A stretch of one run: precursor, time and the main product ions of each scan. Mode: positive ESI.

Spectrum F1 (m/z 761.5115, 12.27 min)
FAINT: 135.118 164.970 167.011 335.254 487.219 574.500 575.496 614.533 637.505 653.511
MODERATE: 465.242 573.492 587.505 588.510 595.473 613.523 636.507 758.481 759.435
INTENSE: 148.998 635.504 761.511

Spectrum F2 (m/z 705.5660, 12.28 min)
FAINT: 293.208 323.255 383.317 447.309 615.503
MODERATE: 321.241
INTENSE: 703.551 705.565

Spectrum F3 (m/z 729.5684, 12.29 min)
FAINT: 293.209 319.224 321.240 409.333 410.337 437.367 447.314 449.329 588.509 599.512 601.514 609.482 615.506 641.509 643.522 727.470 727.551 727.979
MODERATE: 148.997 587.504 600.506
INTENSE: 729.564

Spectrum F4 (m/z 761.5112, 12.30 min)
FAINT: 239.241 323.195 483.286 574.487 575.498 588.516 637.513 759.570
MODERATE: 167.008 465.235 487.222 573.492 587.506 595.479 613.523 614.522 636.507 758.483 759.446
INTENSE: 148.998 635.506 761.513

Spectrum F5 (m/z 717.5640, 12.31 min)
FAINT: 121.102 135.119 167.009 183.043 239.239 317.248 443.257 461.331 465.236 575.500 597.491 629.506 715.547
MODERATE: 261.223 335.258 574.493 588.508 596.478
INTENSE: 148.998 573.490 595.472 717.567

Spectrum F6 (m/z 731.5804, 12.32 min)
FAINT: 167.008 319.227 409.333 447.311 465.242 588.502 610.489 641.518 728.482
MODERATE: 148.998 321.240 587.504 609.484
INTENSE: 729.566 731.580

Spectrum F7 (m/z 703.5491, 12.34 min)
FAINT: 239.236 293.211 322.243 323.253 383.315 384.319 405.299 409.327 411.351 447.308 448.316 449.327 574.494 575.506 576.506 577.520 593.517 616.505 617.511
MODERATE: 321.242 615.497
INTENSE: 703.550

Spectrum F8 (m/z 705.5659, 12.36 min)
FAINT: 239.238 293.209 321.240 323.256 383.316 405.299 409.335 411.350 447.309 449.319 450.332 576.510 595.526 615.499 617.513
INTENSE: 703.551 705.565

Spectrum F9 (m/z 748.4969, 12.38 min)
FAINT: 151.000 167.008 291.234 466.242 575.509 576.509 597.486 601.510 617.460 618.455 623.498 745.578
MODERATE: 465.241 599.508 600.508 619.461 622.493 745.472 746.472 748.497
INTENSE: 148.998 621.485

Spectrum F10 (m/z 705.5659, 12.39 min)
FAINT: 321.241 323.255 383.317 384.319 405.302 409.334 411.350 447.308 449.325 576.507 615.501 617.516
INTENSE: 703.551 705.566

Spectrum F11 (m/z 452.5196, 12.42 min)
FAINT: 450.208
INTENSE: 452.519

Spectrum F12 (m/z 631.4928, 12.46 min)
FAINT: 95.088 328.258 349.239 437.363 493.431 515.403
MODERATE: 327.253
INTENSE: 631.493

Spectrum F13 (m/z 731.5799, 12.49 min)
FAINT: 321.236 409.326 411.345 437.359 449.320 549.497 587.505 601.524 602.521 610.487 727.966 728.475
MODERATE: 148.996 609.498 729.563
INTENSE: 731.580

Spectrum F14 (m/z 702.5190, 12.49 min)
FAINT: 109.100 121.102 123.117 137.130 149.000 239.238 263.238 293.207 313.273 314.280 335.259 337.272 383.315 575.415 577.518 631.488 699.470
MODERATE: 183.043 573.492 574.488 576.509
INTENSE: 575.504

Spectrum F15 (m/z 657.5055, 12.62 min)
FAINT: 355.288 407.319 547.445 548.476 591.495
INTENSE: 657.505

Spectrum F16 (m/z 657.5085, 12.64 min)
FAINT: 407.313 547.469 548.481 569.445
MODERATE: 355.286
INTENSE: 657.506

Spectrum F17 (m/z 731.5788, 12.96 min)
FAINT: 149.000 293.211 322.241 323.259 411.352 447.307 448.311 475.344 478.356 588.495 603.527 609.484 615.490 727.970 728.437 728.484
MODERATE: 321.243 602.532 729.563
INTENSE: 731.579

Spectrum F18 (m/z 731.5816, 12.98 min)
FAINT: 95.089 109.103 148.998 183.041 293.210 411.347 425.324 447.316 475.347 561.450 587.511 603.528 609.485 615.499 616.500 727.973 728.471 729.456
MODERATE: 321.240 602.526 729.567
INTENSE: 731.580

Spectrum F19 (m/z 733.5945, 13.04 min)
FAINT: 148.998 322.240 411.345 433.331 475.345 477.354 587.507 609.487 615.504 730.574
MODERATE: 321.240
INTENSE: 731.581 733.596

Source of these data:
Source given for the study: food metagenome
Mass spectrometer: maXis
Preparation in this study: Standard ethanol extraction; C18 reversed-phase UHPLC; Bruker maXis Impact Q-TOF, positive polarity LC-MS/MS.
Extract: ethanol
Treatment: cooked
Method: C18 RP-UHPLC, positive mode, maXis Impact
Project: GFOP - Food - Plate12 fruit vegetable
